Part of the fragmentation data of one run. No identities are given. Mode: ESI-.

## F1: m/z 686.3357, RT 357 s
<productMz>526.0919 624.2657 656.8026 668.3077 668.3549 671.7958</productMz>
<int>50 50 50 100 50 50</int>

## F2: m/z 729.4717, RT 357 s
<productMz>259.0925 373.2249 444.0917 587.9093 651.3547 668.3476 685.3460 685.3644 686.3212 686.3543 729.4664</productMz>
<int>2 5 2 2 2 2 2 2 5 2 100</int>

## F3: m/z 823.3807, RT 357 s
<productMz>259.0993 497.2536 497.2818 602.2955 727.3730 727.4072 728.3511 728.3738 728.4194 729.2805 729.4474 729.4702 730.3358 730.4648 739.3517 757.3910 779.3856 787.3494 787.4086 787.4638 788.4065 788.4341</productMz>
<int>23 34 46 11 81 45 11 11 23 11 23 11 11 11 23 72 11 45 100 11 23 23</int>

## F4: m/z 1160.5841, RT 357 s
<productMz>259.0948 497.2724 727.3655 757.3484 757.3832 787.3613 787.4007 823.4641 1054.9109 1160.5881</productMz>
<int>25 25 75 25 75 50 25 25 25 100</int>

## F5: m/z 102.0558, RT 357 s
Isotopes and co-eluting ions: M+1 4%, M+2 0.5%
<productMz>41.9989 61.9886 102.0598</productMz>
<int>50 100 50</int>

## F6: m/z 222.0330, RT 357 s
<productMz>42.9983 43.0195 59.0117 88.0426 102.9646 118.0458 120.9782</productMz>
<int>50 50 50 50 50 50 100</int>

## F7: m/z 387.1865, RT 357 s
<productMz>42.0025 74.0208 108.0052 113.0736 118.0504 126.0170 177.0356 195.0518 202.0926 217.9986 225.0989 246.0434 255.1428 259.0767 283.1629 295.1811 299.1244 303.0841 327.1653 357.1788</productMz>
<int>33 33 33 33 33 33 33 67 67 33 67 33 33 33 33 33 33 33 100 33</int>

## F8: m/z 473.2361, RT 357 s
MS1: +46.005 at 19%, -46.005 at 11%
<productMz>118.0474 131.0411 145.0599 215.1120 256.1246 323.9050 341.1894 414.1902 443.2215 443.2570 444.2220 455.2113 473.2330</productMz>
<int>19 19 19 56 19 19 19 19 100 56 19 19 56</int>

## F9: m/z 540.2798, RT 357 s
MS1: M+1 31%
<productMz>88.0361 113.0661 118.0535 154.0947 158.9235 223.1069 241.1354 259.0880 259.1016 298.1604 299.1560 315.1518 355.2032 372.1778 372.1914 443.2097 443.2363 473.2238 538.5406 540.2801</productMz>
<int>1 1 1 1 1 1 1 1 1 10 1 1 1 3 1 1 4 3 1 100</int>

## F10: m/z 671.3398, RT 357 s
<productMz>298.1458 315.1642 369.1938 372.1860 413.1985 500.2693 527.0689 540.2670 541.2701 583.2544 583.2781 611.2601 627.2781 627.3133 628.3203 653.3214 671.3333</productMz>
<int>9 6 3 3 3 3 3 31 3 3 3 3 12 53 6 3 100</int>

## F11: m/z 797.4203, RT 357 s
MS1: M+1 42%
<productMz>118.0489 259.0789 540.2507 540.2801 627.3027 671.3115 671.3515 736.0391 760.8637 767.4086 767.4359 779.4052 797.4237</productMz>
<int>1 1 1 3 3 3 4 1 1 3 1 3 100</int>

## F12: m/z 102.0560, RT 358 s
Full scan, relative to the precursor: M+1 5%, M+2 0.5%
<productMz>61.9875</productMz>
<int>100</int>

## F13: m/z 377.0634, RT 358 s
<productMz>59.0138 74.0244 101.0247 123.0564 128.0313 143.0461 155.0310 160.0058 201.0312 259.0946 272.0822</productMz>
<int>50 50 50 100 50 100 50 50 50 50 50</int>

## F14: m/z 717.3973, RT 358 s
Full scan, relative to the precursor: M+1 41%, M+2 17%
<productMz>74.0208 89.0289 101.0232 118.0519 119.0310 131.0346 143.0344 161.0401 179.0585 221.0546 263.0746 263.0861 412.2391 501.2248 619.8636 627.3093 673.3550 674.3580 717.3986</productMz>
<int>4 11 4 30 8 8 4 4 27 4 4 4 4 4 4 4 38 11 100</int>

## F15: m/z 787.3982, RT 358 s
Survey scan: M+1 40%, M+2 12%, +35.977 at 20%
<productMz>118.0473 229.0902 259.1014 289.1023 289.1167 356.1092 374.1890 400.1218 480.2308 495.6940 497.2689 497.2971 498.2784 658.3443 673.3878 710.3480 717.2518 717.3496 717.3986 718.3284 718.3661 721.3708 725.3541 727.3726 728.3468 728.3734 739.3397 739.3665 739.3856 755.3501 755.3848 757.3789 758.3962 769.3595 773.4064 787.3923</productMz>
<int>6 6 11 6 6 6 6 6 6 6 38 6 6 6 6 6 6 11 23 6 11 11 6 100 6 11 11 23 17 6 6 82 11 11 6 28</int>

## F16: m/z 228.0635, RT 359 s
<productMz>69.0059 74.0220 75.9456 78.9591 79.9599 148.0228 152.9890 154.0214</productMz>
<int>13 7 13 100 13 27 7 13</int>

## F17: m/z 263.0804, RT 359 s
<productMz>59.0116 78.9604 88.0347 99.0235 148.0228 154.0231</productMz>
<int>50 100 50 50 50 50</int>

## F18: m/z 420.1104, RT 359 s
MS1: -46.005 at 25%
<productMz>59.0149 71.0151 89.0236 101.0247 107.0304 113.0287 119.0356 128.0345 148.0246 179.0566 180.0281 221.0546 331.0677</productMz>
<int>33 33 33 33 33 33 33 67 67 100 33 33 33</int>

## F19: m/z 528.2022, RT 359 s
<productMz>118.0458 119.0310 145.0598 179.0528 207.0808 385.0521 466.0645 468.2269</productMz>
<int>33 33 100 67 33 67 33 33</int>

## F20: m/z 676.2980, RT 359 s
<productMz>118.0503 145.0581 259.0811 344.0319 632.3273 658.2939 658.3407 676.3080</productMz>
<int>19 19 19 19 19 19 19 100</int>

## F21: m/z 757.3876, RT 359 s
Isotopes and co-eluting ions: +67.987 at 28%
<productMz>259.0923 497.2657 676.2824 676.3080 709.3409 727.3233 727.3650 727.4028 728.3696</productMz>
<int>18 72 18 18 18 18 100 18 18</int>

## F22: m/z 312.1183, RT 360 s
<productMz>58.0281 74.0256 100.0216 118.0473 171.0702</productMz>
<int>33 67 33 67 100</int>

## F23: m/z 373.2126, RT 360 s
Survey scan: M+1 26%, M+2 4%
<productMz>59.0084 61.9875 73.0448 74.0244 88.0399 91.0153 131.0861 138.0555 145.0632 145.0987 170.0902 171.0739 173.1015 188.0625 195.0458 217.1176 257.1847 258.1388 299.2068 326.1771 329.0714 343.1906 343.2088 355.1976 373.2084</productMz>
<int>50 50 50 50 100 50 100 50 50 100 50 50 50 50 50 50 50 50 50 50 50 100 100 50 50</int>

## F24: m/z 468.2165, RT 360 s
<productMz>118.0488 118.0610 144.0782 145.0310 145.0632 154.0580 155.0450 159.0757 174.0864 194.0776 211.0833 243.1512 260.0137 271.1651 281.0739 281.1140 327.1548 328.1672 337.1883 340.1647 349.1460 424.2333 438.2007 450.1973 468.2177</productMz>
<int>15 30 15 15 15 15 15 45 15 15 30 15 15 15 15 45 30 15 15 15 60 15 15 15 100</int>

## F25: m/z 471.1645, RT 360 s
<productMz>118.0549 146.0821 164.0353 185.0895 193.0688 308.1416 349.1302 379.1687 394.2131 409.0500 468.2177 471.1656</productMz>
<int>20 20 20 20 20 40 20 20 20 20 40 100</int>

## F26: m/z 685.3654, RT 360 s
<productMz>181.0949 200.0522 256.1334 521.2394 641.3766 685.3566</productMz>
<int>9 9 17 17 26 100</int>

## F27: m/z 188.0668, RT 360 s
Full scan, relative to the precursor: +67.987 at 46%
<productMz>42.0025 74.0280 85.0415 98.0235 99.9219</productMz>
<int>67 100 33 33 33</int>

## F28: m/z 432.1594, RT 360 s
<productMz>59.0160 78.9541 78.9616 89.0196 118.0442 119.0264 119.0371 144.0731 152.9925 167.0799 171.0059 211.0711 289.0761 333.0547 344.1440 432.1624</productMz>
<int>12 6 12 12 6 6 6 6 6 12 100 6 6 6 6 12</int>

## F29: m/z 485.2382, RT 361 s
<productMz>118.0473 127.0506 130.0809 156.0211 167.0872 186.1117 186.1328 195.0556 262.0319 299.9997 327.1676 423.2325 455.2200 467.2150 485.2321</productMz>
<int>20 20 20 20 20 20 20 20 20 20 40 20 40 20 100</int>

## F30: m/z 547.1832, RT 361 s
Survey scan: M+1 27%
<productMz>71.0080 89.0289 101.0190 113.0257 119.0356 143.0361 161.0365 164.0407 165.0411 179.0510 220.0801 221.0672 263.0770 384.1703 384.1923 414.1986 428.2105 485.2352 485.2816 485.3002 503.2244 503.2686 504.1957 529.2192 530.2509 547.1768</productMz>
<int>12 23 12 23 69 12 12 100 23 76 12 23 47 23 23 12 12 23 23 35 12 12 12 23 12 12</int>

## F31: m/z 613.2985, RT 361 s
<productMz>100.0441 113.0182 119.0325 131.0378 161.0490 164.0371 179.0566 384.1951 468.2573 485.3002 548.2389 565.2501 569.3030 570.2823 583.2269 583.2812 583.3117 584.2861 596.2961 611.3396</productMz>
<int>17 17 17 17 17 52 34 34 34 17 17 17 17 17 17 100 69 17 17 17</int>

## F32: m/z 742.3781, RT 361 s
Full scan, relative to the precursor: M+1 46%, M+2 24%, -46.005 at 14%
<productMz>118.0549 176.0012 259.0901 359.2210 583.2880 613.2763 614.2928 614.3624 644.7190 654.0359 698.3403 740.0277 742.3727</productMz>
<int>2 2 2 2 2 5 2 2 2 2 14 2 100</int>

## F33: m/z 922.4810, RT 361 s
<productMz>698.3440 742.2195 742.3727 742.4340 743.3531 779.0988 834.8127 892.4547</productMz>
<int>50 25 100 25 25 25 25 25</int>

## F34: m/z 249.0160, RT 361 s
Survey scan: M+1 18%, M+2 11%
<productMz>59.0149 61.9897 62.9927 100.0385 100.0483 151.0539 187.0215</productMz>
<int>7 100 26 13 13 7 7</int>

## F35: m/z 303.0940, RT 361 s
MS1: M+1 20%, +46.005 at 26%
<productMz>59.0138 74.0268 78.9566 118.0473 118.0626 130.0889 150.0177 162.0760 162.0814 171.0004 237.1242 263.0929 303.0961</productMz>
<int>67 67 33 67 33 33 67 100 33 33 33 33 33</int>

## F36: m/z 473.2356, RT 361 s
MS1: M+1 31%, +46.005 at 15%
<productMz>88.0400 145.0598 229.1306 281.1070 429.2142 430.2191 473.2328</productMz>
<int>7 11 28 7 100 7 18</int>

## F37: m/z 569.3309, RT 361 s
<productMz>128.0313 171.0794 187.0791 211.1201 215.1139 229.1242 229.1370 230.1399 251.1922 309.1464 320.1552 327.1905 327.2159 340.1466 341.1943 383.2317 425.0875 429.2084 430.2249 450.1824 473.2297 473.2511 495.2499 525.3280 525.3506 526.2141 537.2922 551.2996 569.3264</productMz>
<int>11 11 11 11 11 23 23 11 11 11 11 11 11 11 34 11 11 70 11 11 34 11 11 23 11 11 11 11 100</int>

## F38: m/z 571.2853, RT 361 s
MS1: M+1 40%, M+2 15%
<productMz>118.0519 134.0450 170.0517 201.1249 210.9996 255.1135 305.0195 322.0537 329.1556 329.1862 342.1787 346.0469 358.1938 386.1751 386.2083 429.2055 443.2242 511.2880 528.0174 536.2634 541.2110 554.2399 569.2560 569.2929 569.3264 571.2794</productMz>
<int>2 2 2 2 4 2 2 2 6 4 6 2 2 2 6 2 2 2 2 4 2 2 2 4 4 100</int>

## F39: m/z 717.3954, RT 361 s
<productMz>200.0482 259.0924 329.1607 412.2505 571.2794 572.2672 572.2908 572.3345 673.3295 673.3842 674.3253 674.3545 674.3837 699.3693 717.4024</productMz>
<int>3 3 3 6 37 3 6 3 6 35 3 6 6 6 100</int>

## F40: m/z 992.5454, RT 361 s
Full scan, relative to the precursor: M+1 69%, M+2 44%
<productMz>571.2895 673.3623 717.3685 717.4212 718.3737 930.8867 930.9896 962.5460 989.3796 992.5334</productMz>
<int>4 4 4 5 1 1 1 4 1 100</int>

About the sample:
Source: Homo sapiens
Instrument: ABI Sciex 6600 TripleTOF
Study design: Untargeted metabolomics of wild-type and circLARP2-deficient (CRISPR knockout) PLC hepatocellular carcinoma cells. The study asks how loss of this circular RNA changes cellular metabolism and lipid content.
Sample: strain: PLC/PRF/5 (PLC) hepatocellular carcinoma cell line; material: Cultured cells; genotype: wild type; chromatography: HILIC; ACQUITY UPLC BEH Amide (100 x 2.1mm,1.7um)
Title: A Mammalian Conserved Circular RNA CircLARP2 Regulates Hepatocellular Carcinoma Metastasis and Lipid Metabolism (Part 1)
